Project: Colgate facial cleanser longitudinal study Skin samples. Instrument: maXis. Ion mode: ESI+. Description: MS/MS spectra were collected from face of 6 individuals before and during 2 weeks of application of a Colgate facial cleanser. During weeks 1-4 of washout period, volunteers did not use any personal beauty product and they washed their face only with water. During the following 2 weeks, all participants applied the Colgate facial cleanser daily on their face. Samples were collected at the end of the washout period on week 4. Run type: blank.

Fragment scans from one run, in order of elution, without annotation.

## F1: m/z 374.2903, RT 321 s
(357.2414,707)
(277.2203,1000)
(260.1655,556)
(205.1191,541)
(199.1255,601)
(189.1136,541)
(179.1490,744)
(137.0627,549)
(135.0800,684)
(101.0616,827)

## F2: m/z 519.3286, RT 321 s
(519.3263,1000)
(517.3083,333)
(517.2726,253)
(391.2405,96)
(377.2430,138)
(319.1872,153)
(317.1740,110)
(209.1541,125)
(184.0722,115)
(107.0862,147)

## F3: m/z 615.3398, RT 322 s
(613.3331,1000)
(612.3475,533)
(597.3240,709)
(595.3262,285)
(579.3108,701)
(428.2531,380)
(423.2363,323)
(239.1266,448)
(227.1323,389)
(151.0757,356)

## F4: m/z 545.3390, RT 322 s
(545.3445,1000)
(543.3282,319)
(543.2964,190)
(530.3013,123)
(527.3404,171)
(485.2892,143)
(431.2874,192)
(349.2055,143)
(335.2183,115)
(261.1065,114)

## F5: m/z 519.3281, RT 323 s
(519.3279,1000)
(517.3146,338)
(517.2685,180)
(403.2753,80)
(403.2438,99)
(377.2330,97)
(333.2063,95)
(227.1415,70)
(184.0737,247)
(104.1051,115)

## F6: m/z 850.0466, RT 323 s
(850.0514,353)
(847.5162,155)
(847.4575,93)
(808.9954,171)
(807.9991,1000)
(675.9847,110)
(543.9598,102)
(407.2018,111)
(333.2011,94)
(229.9297,113)

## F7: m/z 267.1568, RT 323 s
(265.1388,445)
(250.1916,771)
(249.1799,435)
(197.0359,1000)
(194.1278,663)
(189.1626,478)
(135.0846,620)
(134.9740,544)
(126.1046,695)
(101.0605,598)

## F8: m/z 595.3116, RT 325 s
(595.3063,851)
(593.3533,460)
(593.3073,471)
(592.3650,329)
(469.3252,370)
(337.2730,990)
(337.1041,1000)
(257.1898,422)
(171.1146,346)
(99.0412,450)

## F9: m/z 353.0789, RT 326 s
(353.0803,1000)
(351.2177,237)
(335.2183,214)
(294.1769,122)
(268.0879,122)
(180.1457,113)
(171.0997,126)
(163.0740,111)
(125.0982,118)
(105.0385,233)

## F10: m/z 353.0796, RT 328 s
(353.0765,1000)
(351.2162,706)
(337.2843,227)
(333.2435,424)
(291.1871,482)
(209.1126,204)
(208.1548,246)
(163.1332,210)
(161.1032,210)
(109.0708,265)

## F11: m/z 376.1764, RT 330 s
(287.0705,314)
(267.1603,1000)
(249.1396,651)
(150.0637,284)
(149.0609,917)
(145.1032,277)
(143.0835,258)
(127.1116,341)
(127.0799,390)
(109.0676,277)

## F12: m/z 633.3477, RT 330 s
(631.4297,121)
(631.3450,99)
(475.2342,93)
(419.2420,123)
(340.2059,99)
(338.1081,176)
(337.1039,1000)
(319.2283,312)
(249.1149,87)
(227.1208,87)

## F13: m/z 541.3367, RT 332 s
(539.2968,474)
(523.3447,465)
(523.3155,474)
(521.3463,816)
(399.2398,1000)
(381.2236,423)
(369.2290,978)
(227.1278,774)
(189.1175,439)
(125.1003,400)

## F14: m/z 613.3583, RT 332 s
(611.3558,423)
(611.3099,377)
(595.3477,625)
(454.2599,351)
(453.2488,625)
(387.2430,354)
(369.2306,372)
(319.2253,1000)
(227.1285,778)
(171.1005,454)

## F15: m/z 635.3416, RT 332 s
(635.3386,1000)
(633.4123,188)
(633.3592,373)
(459.2643,87)
(409.2137,107)
(389.1942,87)
(338.1123,161)
(337.1051,675)
(319.2272,173)
(140.0791,87)

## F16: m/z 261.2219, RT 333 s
(244.1425,1000)
(243.2334,730)
(206.1281,697)
(203.1782,551)
(201.1638,663)
(185.1166,809)
(142.0845,607)
(132.0726,989)
(97.0682,944)
(95.0899,854)

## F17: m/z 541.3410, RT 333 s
(541.3416,770)
(523.3164,410)
(521.3395,356)
(399.2363,626)
(369.2254,1000)
(245.1451,539)
(227.1295,368)
(155.1120,347)
(125.0981,422)
(81.0704,509)

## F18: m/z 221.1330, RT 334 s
(221.1326,1000)
(203.1766,134)
(175.1451,112)
(161.1284,100)
(143.0916,63)
(123.1200,163)
(92.0596,87)
(91.0570,147)

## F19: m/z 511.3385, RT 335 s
(511.3422,1000)
(509.3365,83)
(493.3723,56)
(477.3229,55)
(267.2109,65)
(213.1563,64)
(203.1842,60)
(171.0889,64)
(113.0980,60)
(95.0858,105)

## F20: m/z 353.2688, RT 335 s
(353.2645,1000)
(351.2093,152)
(263.2368,140)
(262.2257,281)
(261.2185,973)
(161.1357,140)
(123.1183,186)
(109.1027,249)
(95.0849,248)
(91.0537,139)

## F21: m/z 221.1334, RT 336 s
(221.1335,1000)
(205.1595,67)
(205.1197,58)
(193.0429,75)
(178.0715,60)
(177.0992,97)
(176.1283,75)
(136.0918,90)
(105.0355,66)
(95.0884,106)

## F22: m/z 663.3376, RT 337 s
(663.3344,1000)
(661.3911,606)
(660.4028,207)
(660.3589,173)
(447.2363,145)
(436.2688,142)
(333.2181,177)
(252.1159,150)
(209.1550,138)
(133.1023,150)

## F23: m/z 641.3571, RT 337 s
(639.4349,624)
(639.3339,1000)
(526.2947,617)
(451.3179,654)
(387.2502,667)
(333.2073,661)
(227.1271,883)
(226.1670,784)
(167.1058,796)
(165.0846,648)

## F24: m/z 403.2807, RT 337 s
(403.2798,1000)
(401.2711,156)
(401.2410,60)
(386.2725,70)
(249.1249,53)
(237.1484,56)
(175.1001,60)
(164.1496,49)
(161.1257,52)
(119.0867,97)

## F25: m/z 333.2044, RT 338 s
(333.2016,1000)
(331.2273,48)
(331.1857,42)
(296.2353,50)
(255.1055,41)
(243.2117,38)
(205.0844,38)
(163.1464,39)
(153.1193,52)
(149.0625,86)

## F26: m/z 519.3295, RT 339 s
(519.3244,266)
(517.3145,342)
(503.3329,53)
(502.3236,97)
(275.1266,78)
(258.1065,54)
(251.1224,55)
(185.0821,84)
(184.0749,1000)
(104.1078,295)

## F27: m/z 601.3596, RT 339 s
(601.3663,678)
(599.3511,404)
(584.3480,261)
(583.3502,1000)
(415.2340,425)
(414.2580,318)
(413.2551,823)
(397.2240,533)
(227.1285,516)
(171.1187,213)

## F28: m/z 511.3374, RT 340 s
(511.3422,1000)
(509.3177,58)
(493.3099,56)
(291.1839,63)
(283.2169,58)
(279.2039,64)
(161.1342,79)
(155.1102,70)
(101.0628,79)
(95.0865,54)

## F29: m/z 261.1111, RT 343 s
(261.1119,1000)
(240.0824,104)
(175.1474,106)
(149.0932,94)

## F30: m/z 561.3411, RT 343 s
(561.3384,1000)
(559.3414,342)
(559.2637,229)
(505.3111,171)
(447.2685,169)
(345.2021,185)
(321.1985,213)
(275.1599,212)
(245.1314,215)
(125.0968,243)

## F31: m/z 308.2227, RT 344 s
(308.2253,1000)
(306.2409,301)
(291.2088,240)
(290.2145,494)
(193.1430,291)
(192.1346,276)
(189.1264,246)
(164.1032,240)
(119.0872,182)
(107.0833,182)

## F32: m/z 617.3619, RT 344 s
(617.3669,1000)
(615.3547,532)
(614.3935,265)
(601.3815,335)
(584.3579,268)
(503.2818,280)
(430.2572,271)
(375.2118,268)
(289.1841,280)
(107.0851,452)

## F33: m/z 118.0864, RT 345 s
(118.0858,1000)

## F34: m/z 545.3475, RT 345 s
(545.3437,1000)
(543.3259,522)
(542.3046,115)
(446.2984,114)
(429.2660,123)
(210.1573,97)
(207.1012,126)
(185.1309,173)
(97.1036,97)
(95.0460,100)

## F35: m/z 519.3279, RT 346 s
(519.3309,1000)
(517.3852,196)
(517.3104,802)
(503.3347,398)
(441.2112,183)
(342.1969,172)
(316.1865,189)
(155.0794,178)
(123.0424,183)
(91.0544,183)

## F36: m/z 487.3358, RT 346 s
(487.3311,1000)
(485.2908,605)
(484.3586,266)
(430.2910,222)
(235.1283,512)
(197.1311,219)
(189.1422,243)
(185.0940,254)
(173.1361,299)
(93.0715,317)

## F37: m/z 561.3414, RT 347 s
(561.3434,1000)
(559.3519,316)
(559.3195,230)
(545.3986,120)
(541.3434,193)
(429.2805,149)
(251.1307,148)
(245.1406,148)
(157.1055,116)
(125.0961,104)

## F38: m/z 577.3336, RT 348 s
(577.3301,1000)
(575.3598,819)
(575.3174,699)
(376.2662,243)
(367.2627,248)
(363.2156,229)
(275.1221,597)
(227.1266,317)
(177.0850,229)
(111.0787,410)

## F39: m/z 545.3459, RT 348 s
(545.3442,1000)
(543.3271,357)
(543.2574,116)
(429.2626,148)
(405.2618,120)
(333.2037,156)
(251.1789,125)
(233.0798,145)
(193.1199,116)
(179.1456,129)

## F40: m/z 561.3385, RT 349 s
(561.3399,1000)
(559.3197,296)
(477.2939,206)
(421.2588,292)
(361.2067,188)
(333.2046,186)
(271.1508,166)
(267.1517,184)
(251.1257,308)
(153.0961,186)

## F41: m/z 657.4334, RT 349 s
(657.4389,1000)
(655.3792,319)
(511.3364,177)
(407.2001,208)
(279.1568,171)
(261.1843,194)
(259.1703,216)
(248.1469,174)
(239.1484,176)
(159.1186,213)

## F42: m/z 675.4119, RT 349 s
(673.4116,1000)
(673.3661,731)
(655.4276,547)
(467.3252,592)
(466.3173,569)
(320.2131,623)
(257.1503,507)
(249.1489,668)
(157.1000,704)
(127.1088,507)

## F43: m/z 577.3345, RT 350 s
(577.3313,1000)
(575.3602,868)
(575.3159,749)
(419.2400,467)
(361.1949,763)
(335.2254,331)
(295.1835,366)
(275.1384,666)
(267.1612,432)
(233.1517,338)

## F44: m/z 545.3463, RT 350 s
(543.3237,1000)
(527.3300,245)
(487.3072,216)
(404.2494,226)
(267.1605,263)
(229.1458,287)
(211.0949,218)
(169.1239,229)
(127.1110,274)
(124.0513,258)

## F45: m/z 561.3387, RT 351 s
(561.3392,1000)
(559.3158,287)
(558.3915,269)
(447.2740,192)
(403.2469,169)
(385.2287,158)
(345.2066,160)
(232.1472,220)
(199.1496,181)
(187.1146,172)

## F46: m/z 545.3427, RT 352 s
(543.3317,1000)
(529.3309,345)
(431.2760,324)
(403.2399,446)
(282.2601,241)
(263.1614,244)
(261.1161,738)
(217.1531,265)
(125.0942,426)
(81.0709,268)

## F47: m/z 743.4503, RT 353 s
(741.4448,339)
(740.4691,289)
(740.4224,253)
(589.3432,296)
(480.3211,276)
(275.1962,451)
(245.1330,276)
(227.1270,1000)
(211.1316,438)
(189.1096,494)

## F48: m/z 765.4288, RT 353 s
(765.4342,1000)
(763.4211,375)
(762.4549,197)
(543.3681,120)
(437.2230,150)
(351.2149,149)
(325.2249,189)
(227.1282,219)
(219.1377,123)
(169.0840,154)

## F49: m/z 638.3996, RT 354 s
(638.3972,320)
(636.3618,142)
(635.3406,272)
(361.2366,162)
(259.2003,150)
(208.1053,156)
(198.0961,200)
(184.0735,1000)
(181.0865,157)
(101.0727,143)

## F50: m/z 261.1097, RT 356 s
(261.1109,1000)
(259.1523,73)
(243.2136,108)
(207.1392,83)
(201.1062,78)
(199.0935,66)
(181.1255,56)
(166.0698,86)
(138.0675,76)
(86.0964,72)

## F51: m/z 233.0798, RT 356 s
(233.0775,1000)
(173.0611,165)

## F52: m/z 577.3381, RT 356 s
(577.3340,1000)
(575.3896,236)
(575.3572,470)
(575.3160,307)
(417.2719,164)
(333.2007,159)
(309.2004,151)
(275.1240,498)
(227.1226,172)
(179.1098,142)

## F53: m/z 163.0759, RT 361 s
(163.0736,1000)
(105.0347,153)

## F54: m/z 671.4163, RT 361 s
(671.4221,1000)
(669.4280,444)
(653.4548,229)
(483.3002,311)
(465.3052,331)
(463.3019,289)
(387.2292,296)
(357.2107,244)
(151.1114,244)
(125.0970,318)

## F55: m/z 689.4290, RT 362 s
(689.4384,1000)
(687.4492,858)
(669.4297,503)
(483.3243,611)
(467.3068,560)
(465.3022,431)
(335.1844,515)
(311.1959,512)
(301.2173,355)
(209.1475,358)

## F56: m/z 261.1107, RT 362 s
(261.1076,1000)
(245.2260,81)
(231.1586,87)
(191.1781,114)
(187.1447,112)
(183.1048,104)
(168.0542,114)
(167.0748,89)
(109.1067,134)

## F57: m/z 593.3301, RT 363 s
(593.3376,1000)
(591.3823,221)
(591.3423,247)
(267.1252,204)
(209.1205,230)
(189.1682,204)
(175.1080,266)
(173.1314,290)
(135.0833,249)
(81.0710,245)

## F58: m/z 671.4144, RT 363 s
(671.4182,1000)
(669.4310,450)
(669.3855,610)
(449.3069,245)
(447.2843,233)
(317.2084,217)
(313.1985,214)
(209.1524,333)
(189.1252,287)
(184.1168,227)

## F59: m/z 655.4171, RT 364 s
(652.4081,163)
(365.1346,1000)
(343.1591,138)
(242.2769,141)
(227.1294,131)
(201.1298,147)
(163.0727,143)
(153.0912,161)
(121.1020,144)
(109.0993,142)

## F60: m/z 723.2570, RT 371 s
(721.4459,75)
(383.1123,80)
(382.1125,270)
(381.2628,41)
(381.1102,1000)
(366.1375,46)
(365.1328,98)
(227.1299,52)
(184.1339,42)
(184.0741,148)

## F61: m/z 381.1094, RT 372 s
(381.1109,1000)
(363.2970,107)
(301.1033,96)
(298.2220,98)
(227.1810,110)
(209.1192,141)
(191.1721,143)
(127.0744,100)
(122.1056,124)
(97.0627,117)

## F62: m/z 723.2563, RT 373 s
(721.4266,188)
(720.4319,152)
(382.1114,135)
(381.1075,499)
(365.1342,144)
(227.1256,141)
(203.1478,89)
(193.1202,87)
(185.0752,167)
(184.0727,1000)

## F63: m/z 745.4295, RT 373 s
(743.4449,95)
(728.4387,122)
(483.3722,272)
(429.2503,93)
(404.2838,404)
(403.2821,1000)
(365.1332,175)
(277.2118,89)
(185.1333,90)
(184.0728,120)

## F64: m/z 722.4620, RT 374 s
(722.4591,275)
(720.4294,159)
(719.4532,114)
(719.3992,122)
(706.3887,102)
(547.3195,100)
(275.2063,122)
(227.1282,221)
(184.0748,1000)
(125.0946,104)

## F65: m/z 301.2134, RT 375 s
(301.2169,1000)
(267.2522,55)
(247.2037,71)
(161.1329,51)
(149.1280,48)
(139.0815,53)
(137.1324,95)
(133.0991,59)
(111.0845,105)
(110.1074,80)

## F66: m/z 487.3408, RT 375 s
(487.3384,1000)
(485.3254,169)
(471.3577,90)
(228.1432,82)
(191.1078,96)
(186.0820,81)
(177.1102,203)
(175.0977,136)
(133.0957,80)
(127.0831,103)

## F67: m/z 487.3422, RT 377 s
(487.3379,1000)
(485.3317,177)
(485.3072,183)
(467.3452,120)
(249.1524,97)
(247.2106,93)
(193.1658,98)
(177.1130,125)
(173.1335,95)
(149.1321,141)

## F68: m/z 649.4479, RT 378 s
(649.4478,1000)
(647.3871,75)
(451.2356,38)
(407.2053,46)
(337.1072,38)
(291.2349,39)
(184.0739,465)
(177.1102,62)
(175.0971,40)
(133.0840,52)

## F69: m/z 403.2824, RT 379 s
(403.2825,1000)
(301.1576,36)
(273.0879,32)
(271.0813,92)
(243.0904,41)
(225.0822,30)
(215.0232,167)
(187.0224,88)
(169.0153,80)
(141.0203,52)

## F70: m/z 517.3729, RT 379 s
(517.3699,1000)
(515.3672,123)
(514.3713,42)
(481.3477,48)
(311.2508,33)
(245.1384,37)
(241.1507,22)
(227.1281,39)
(215.1383,22)
(187.1473,32)

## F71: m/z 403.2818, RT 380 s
(403.2827,1000)
(299.1521,61)
(271.0841,76)
(225.0768,50)
(215.0182,59)
(213.1491,36)
(187.0261,127)
(169.0147,66)
(163.0747,37)
(141.0155,39)

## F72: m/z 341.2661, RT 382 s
(341.2645,1000)
(339.2811,66)
(323.2658,67)
(323.2438,79)
(305.2581,70)
(301.1331,57)
(269.1428,57)
(235.1733,53)
(163.0784,146)
(135.1171,86)

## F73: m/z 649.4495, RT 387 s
(649.4521,1000)
(647.4462,157)
(647.4046,223)
(647.3491,180)
(646.4187,127)
(471.3402,121)
(337.1010,204)
(288.1967,101)
(189.0910,155)
(184.0735,147)

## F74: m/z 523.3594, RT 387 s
(521.3425,1000)
(507.3432,299)
(506.3569,281)
(311.2041,314)
(209.0753,302)
(189.1624,424)
(184.0739,753)
(174.1369,373)
(163.0757,325)
(133.1042,395)

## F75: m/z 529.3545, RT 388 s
(529.3478,1000)
(527.3385,308)
(468.3251,135)
(413.2720,149)
(379.2496,137)
(341.2238,132)
(217.1587,132)
(189.1658,149)
(177.1308,137)
(133.0866,353)

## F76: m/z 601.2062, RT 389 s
(601.2014,1000)
(599.4099,247)
(599.3645,214)
(583.4238,80)
(435.3205,134)
(375.2122,80)
(291.2070,100)
(243.1720,80)
(168.1078,76)
(95.0522,79)

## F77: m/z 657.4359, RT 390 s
(655.4211,910)
(655.3812,584)
(654.3950,597)
(639.4301,782)
(639.4116,679)
(471.3517,835)
(471.3061,1000)
(453.3516,679)
(451.3157,584)
(363.2545,778)

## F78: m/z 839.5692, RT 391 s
(839.5701,1000)
(837.5236,36)
(836.6376,20)
(836.5494,20)
(694.4565,15)
(587.3696,18)
(245.1394,17)
(171.1153,18)
(159.1156,20)
(143.1164,17)

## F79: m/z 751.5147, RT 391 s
(751.5187,1000)
(749.4492,145)
(748.5789,15)
(748.4750,13)
(732.4722,13)
(453.2980,15)
(393.2427,13)
(343.2203,15)
(227.1266,15)
(184.0729,14)

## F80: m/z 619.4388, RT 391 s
(619.4406,1000)
(617.4076,45)
(617.3712,72)
(349.9619,27)
(329.9523,29)
(319.2236,23)
(249.1509,18)
(247.9205,18)
(217.1302,18)
(165.0940,23)

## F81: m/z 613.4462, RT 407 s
(613.4382,577)
(595.4279,1000)
(326.2009,374)
(325.1982,474)
(311.2516,469)
(241.1527,383)
(227.1395,397)
(137.1341,769)
(109.1018,423)
(107.0868,380)

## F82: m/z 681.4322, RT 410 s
(681.4326,1000)
(679.4702,57)
(679.4204,41)
(678.4790,47)
(663.4335,26)
(494.3370,22)
(493.3292,59)
(365.1503,19)
(184.0750,17)
(161.0932,17)

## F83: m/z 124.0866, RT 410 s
(124.0852,1000)
(124.0378,112)
(123.0904,101)

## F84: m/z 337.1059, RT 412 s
(337.1061,1000)
(335.2545,75)
(335.1932,49)
(319.2234,102)
(263.2372,63)
(247.1270,58)
(241.1876,65)
(237.1411,44)
(209.1201,44)
(189.1174,87)

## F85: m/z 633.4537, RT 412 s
(633.4512,1000)
(631.4521,91)
(631.4167,183)
(615.3945,54)
(614.4415,45)
(453.3280,48)
(379.2171,51)
(188.1531,54)
(175.1125,48)
(175.0792,56)

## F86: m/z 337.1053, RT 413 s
(337.1059,1000)
(335.2448,67)
(295.1138,60)
(217.1408,59)
(165.1213,58)
(149.1317,85)
(137.1327,64)
(127.0771,68)
(111.0825,76)
(93.0679,70)

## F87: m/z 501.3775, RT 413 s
(501.3767,1000)
(499.3734,379)
(483.3648,40)
(359.2133,41)
(314.2780,35)
(227.1205,38)
(207.1774,37)
(201.1459,69)
(109.0712,35)
(97.1027,42)

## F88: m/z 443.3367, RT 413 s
(443.3344,1000)
(441.3410,107)
(441.2887,92)
(425.3774,83)
(408.3404,82)
(287.2016,70)
(183.1022,68)
(159.1203,64)
(109.0999,90)
(97.0634,77)

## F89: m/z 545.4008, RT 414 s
(545.4019,1000)
(543.4042,40)
(543.3453,60)
(484.3589,58)
(483.3485,53)
(467.3579,55)
(385.2408,47)
(215.1500,37)
(183.0999,48)
(107.0871,36)

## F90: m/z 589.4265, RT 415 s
(589.4232,1000)
(587.3940,187)
(587.3553,84)
(551.3322,101)
(478.3015,59)
(410.3529,56)
(321.2607,56)
(224.1000,77)
(209.1486,56)
(205.1230,57)

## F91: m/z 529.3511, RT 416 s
(529.3552,1000)
(527.3823,118)
(527.3483,181)
(511.3832,155)
(511.3365,110)
(481.3682,103)
(451.3179,175)
(223.1497,127)
(201.1669,130)
(195.1351,127)

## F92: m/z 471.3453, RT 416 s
(471.3385,1000)
(469.3210,227)
(283.2460,183)
(241.1899,151)
(237.1418,151)
(211.1651,172)
(208.1537,185)
(176.1600,224)
(155.1488,158)
(111.0454,149)

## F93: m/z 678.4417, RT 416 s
(675.4576,786)
(517.3114,797)
(436.3287,786)
(417.3162,649)
(401.2227,1000)
(227.1234,666)
(207.1369,678)
(184.0715,732)
(161.1402,803)
(125.0956,654)

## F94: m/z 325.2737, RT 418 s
(308.2677,351)
(307.2643,1000)
(261.2267,153)
(183.1353,191)
(173.1342,144)
(167.1482,179)
(163.1573,163)
(137.1314,153)
(109.0986,196)
(95.0833,177)

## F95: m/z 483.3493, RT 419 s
(465.3005,714)
(464.3704,782)
(255.1396,681)
(249.1812,672)
(241.1982,765)
(231.0974,656)
(211.1366,1000)
(187.1505,967)
(183.1393,958)
(177.1569,630)

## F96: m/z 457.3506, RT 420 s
(457.3505,1000)
(455.3541,122)
(455.3179,79)
(421.3467,85)
(285.1925,85)
(273.1890,93)
(271.2199,78)
(229.2176,109)
(213.1620,78)
(121.1004,78)

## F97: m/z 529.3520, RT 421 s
(529.3491,1000)
(527.3416,188)
(491.3673,144)
(375.1756,163)
(329.2010,205)
(317.2060,170)
(191.1173,144)
(177.0905,161)
(165.0865,151)
(159.1193,148)

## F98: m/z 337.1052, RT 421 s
(337.1071,1000)
(335.2452,97)
(335.2272,55)
(292.2031,51)
(291.1983,67)
(253.1852,72)
(190.0896,73)
(175.1481,58)
(165.0930,101)
(137.1303,61)

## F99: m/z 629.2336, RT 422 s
(629.2322,1000)
(627.4192,209)
(627.3873,165)
(507.2076,113)
(451.3254,82)
(438.3492,101)
(437.3356,126)
(409.1278,223)
(317.1725,103)
(261.1124,261)

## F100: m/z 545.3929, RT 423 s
(545.3989,1000)
(543.3870,278)
(487.2963,987)
(431.2347,344)
(376.1675,279)
(375.1734,652)
(319.1186,224)
(263.2360,178)
(263.0453,302)
(157.0956,180)

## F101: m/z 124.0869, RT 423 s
(124.0885,1000)
(83.0855,86)

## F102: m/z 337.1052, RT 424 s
(337.1055,1000)
(335.1840,49)
(300.1932,58)
(292.2755,49)
(279.1999,50)
(279.1780,55)
(218.1292,47)
(172.1210,82)
(139.1115,53)
(93.0679,60)

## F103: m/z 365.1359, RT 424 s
(365.1355,1000)
(363.2617,203)
(305.2558,148)
(303.2352,218)
(268.1629,139)
(251.0492,102)
(235.1280,116)
(151.0905,110)
(141.0886,102)
(95.0874,178)

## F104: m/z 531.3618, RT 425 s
(531.3632,866)
(529.3521,1000)
(488.2984,114)
(487.2927,145)
(413.2822,137)
(388.2668,115)
(321.2305,200)
(223.0986,157)
(187.1093,131)
(127.0387,118)

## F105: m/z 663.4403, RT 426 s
(661.4375,948)
(661.4073,1000)
(660.4355,420)
(475.3127,322)
(387.2393,378)
(227.1263,350)
(193.0896,343)
(187.1529,385)
(184.0752,811)
(171.1015,364)

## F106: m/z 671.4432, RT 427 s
(671.4470,959)
(669.4343,737)
(485.3222,332)
(416.2396,323)
(415.2371,752)
(360.2238,361)
(255.1542,354)
(189.1136,1000)
(178.1696,398)
(143.1087,458)

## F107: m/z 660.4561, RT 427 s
(658.4720,746)
(657.4561,689)
(657.3817,791)
(641.4433,717)
(435.3214,1000)
(328.2252,768)
(191.1451,791)
(184.0770,734)
(175.1157,700)
(155.1389,729)

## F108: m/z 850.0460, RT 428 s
(850.0539,536)
(847.5164,244)
(847.4523,167)
(846.5029,129)
(808.9881,300)
(807.9979,1000)
(675.9897,367)
(521.3445,203)
(293.2197,189)
(227.1309,131)

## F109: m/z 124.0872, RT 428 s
(124.0859,1000)

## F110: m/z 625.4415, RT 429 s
(625.4373,547)
(623.4327,393)
(623.3934,366)
(623.0351,360)
(622.0336,390)
(439.3503,404)
(439.3192,496)
(438.3448,336)
(437.3480,1000)
(163.1452,455)

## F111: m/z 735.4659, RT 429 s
(735.4596,1000)
(733.4578,324)
(732.4470,167)
(717.5142,143)
(591.3613,117)
(451.3187,128)
(411.3094,154)
(345.2643,130)
(309.2424,168)
(189.1182,132)

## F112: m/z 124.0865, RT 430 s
(124.0876,1000)
(82.0257,102)

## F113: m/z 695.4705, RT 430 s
(693.4618,841)
(692.4401,519)
(679.4483,292)
(677.4682,341)
(647.4176,374)
(509.3460,292)
(507.3648,297)
(415.2379,460)
(227.1275,1000)
(189.1146,362)

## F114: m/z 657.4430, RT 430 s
(655.4546,1000)
(655.4146,491)
(641.4402,447)
(640.4185,392)
(639.4413,460)
(469.3275,739)
(467.3138,324)
(451.3194,816)
(433.3088,491)
(167.1137,375)

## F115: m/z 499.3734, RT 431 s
(499.3800,627)
(497.3607,1000)
(473.3722,161)
(465.3582,140)
(355.3106,152)
(201.1312,126)
(184.0731,205)
(181.0850,205)
(113.0576,122)
(95.0521,140)

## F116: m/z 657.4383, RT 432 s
(657.4399,924)
(655.4566,690)
(655.4101,610)
(639.4215,496)
(470.3350,365)
(469.3309,1000)
(451.3157,483)
(441.3379,519)
(433.3065,428)
(155.1468,335)

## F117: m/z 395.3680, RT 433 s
(395.3739,1000)
(393.3187,295)
(378.2934,204)
(255.2109,211)
(239.0810,189)
(199.1502,178)
(189.1667,196)
(145.1034,560)
(135.1166,251)
(105.0684,171)

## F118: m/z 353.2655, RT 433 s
(353.2659,1000)
(351.2937,67)
(351.2079,148)
(335.2966,122)
(331.3105,135)
(280.2615,78)
(159.1065,79)
(147.1202,94)
(125.1270,72)
(111.0416,79)
